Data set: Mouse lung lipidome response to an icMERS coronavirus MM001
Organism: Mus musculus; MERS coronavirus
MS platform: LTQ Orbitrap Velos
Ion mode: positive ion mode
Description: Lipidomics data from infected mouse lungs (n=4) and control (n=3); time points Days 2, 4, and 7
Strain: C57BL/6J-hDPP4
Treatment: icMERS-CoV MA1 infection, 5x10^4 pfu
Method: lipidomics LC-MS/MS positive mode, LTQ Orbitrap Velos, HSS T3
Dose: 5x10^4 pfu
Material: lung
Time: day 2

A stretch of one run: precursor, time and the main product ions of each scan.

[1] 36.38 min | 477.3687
n  Ion m/z  INTENSITY
1  123.1617  6
2  137.0417  4
3  151.1390  9
4  165.1539  4
5  193.2447  5
6  341.3368  3
7  389.4653  4
8  403.2137  4
9  405.4845  3
10  417.3911  5
11  419.4270  9
12  420.4673  13
13  421.4331  16
14  433.4738  4
15  445.5027  6
16  458.5040  4
17  459.5290  100
18  460.4267  39

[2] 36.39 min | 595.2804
n  Ion m/z  INTENSITY
1  239.2441  29
2  285.2751  3
3  322.1775  21
4  535.5142  3
5  576.7873  8
6  578.2090  100

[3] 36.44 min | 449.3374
n  Ion m/z  INTENSITY
1  123.1122  5
2  181.2291  3
3  267.2540  4
4  293.2354  3
5  309.1913  4
6  337.3799  4
7  372.6859  3
8  375.3716  3
9  389.4643  12
10  391.4673  9
11  392.4813  3
12  393.4070  3
13  403.4729  5
14  405.6720  5
15  417.5052  3
16  431.5190  100
17  432.5209  17
18  440.4997  3

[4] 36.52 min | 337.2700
n  Ion m/z  INTENSITY
1  81.1045  25
2  95.1104  35
3  109.0849  34
4  121.1474  27
5  123.0590  36
6  137.0694  14
7  147.0787  20
8  149.0891  22
9  151.1198  22
10  161.1456  18
11  163.1552  26
12  175.1675  14
13  179.2316  18
14  189.1518  12
15  245.3030  48
16  263.2054  71
17  277.2399  14
18  319.3023  100

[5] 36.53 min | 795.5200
n  Ion m/z  INTENSITY
1  184.0375  9
2  337.3199  25
3  361.3289  18
4  623.6229  35
5  641.6201  5
6  654.7060  17
7  672.7334  3
8  697.6726  17
9  703.5731  12
10  721.8729  7
11  735.7306  14
12  736.5652  57
13  737.4044  4
14  752.7336  8
15  759.7593  5
16  763.7108  4
17  777.6473  100
18  778.6542  8

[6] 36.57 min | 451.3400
n  Ion m/z  INTENSITY
1  97.1318  7
2  107.0847  5
3  109.1090  7
4  111.0990  4
5  123.0402  6
6  124.9745  19
7  137.0783  5
8  139.0566  21
9  149.0177  47
10  151.0090  12
11  167.0322  100
12  185.0627  14
13  249.3075  8
14  267.2492  65
15  327.3222  8
16  355.2150  5
17  391.3239  10
18  433.4095  78

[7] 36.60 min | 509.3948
n  Ion m/z  INTENSITY
1  253.2137  3
2  309.2607  4
3  355.4304  11
4  405.4441  4
5  410.5054  3
6  435.4409  4
7  446.4422  6
8  449.5022  27
9  450.4815  5
10  451.4480  8
11  453.5289  3
12  460.3178  14
13  464.4308  5
14  473.5674  7
15  477.5035  4
16  491.4688  100
17  492.4560  22
18  500.7547  3

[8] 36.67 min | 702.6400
n  Ion m/z  INTENSITY
1  95.0850  4
2  155.1584  4
3  163.7986  4
4  170.7885  4
5  184.0733  100
6  185.0768  13
7  205.8002  4
8  280.1951  4
9  284.3309  56
10  285.3318  6
11  312.0484  4
12  329.0565  4
13  339.2868  6
14  348.0521  4
15  362.8179  4
16  666.5862  4
17  667.9440  4
18  687.6437  4

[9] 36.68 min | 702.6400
n  Ion m/z  INTENSITY
1  184.0746  4
2  284.3461  100
3  285.2203  4
4  364.3738  3
5  371.2083  3
6  445.2407  4
7  503.4482  3
8  561.5730  2
9  642.5505  2
10  643.5217  2
11  644.5205  3
12  667.0054  3
13  667.6305  4
14  684.6048  14
15  685.5923  9

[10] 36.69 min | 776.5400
n  Ion m/z  INTENSITY
1  184.0394  4
2  495.4690  3
3  591.5764  5
4  617.6140  9
5  618.5077  3
6  635.6200  17
7  636.5351  4
8  658.5404  25
9  676.5698  3
10  715.6057  8
11  740.6650  10
12  758.6185  100
13  759.4036  5

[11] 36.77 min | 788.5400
n  Ion m/z  INTENSITY
1  184.0649  68
2  184.9365  5
3  404.2759  4
4  435.3089  6
5  602.9453  3
6  603.6997  100
7  616.7150  10
8  617.6381  4
9  629.7705  4
10  647.6211  86
11  690.7590  3
12  727.7175  4
13  729.6272  4
14  745.6431  4
15  752.7699  5
16  756.7097  9
17  770.6652  85
18  771.6615  9

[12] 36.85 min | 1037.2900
n  Ion m/z  INTENSITY
1  284.2745  19
2  353.1038  11
3  447.3319  14
4  659.3895  18
5  837.8622  18
6  907.6909  11
7  921.4324  19
8  939.0765  13
9  939.7349  14
10  949.5674  13
11  956.0509  18
12  970.0389  12
13  976.6840  12
14  1002.0173  11
15  1005.7246  20
16  1018.7748  34
17  1019.8519  100
18  1020.9181  43
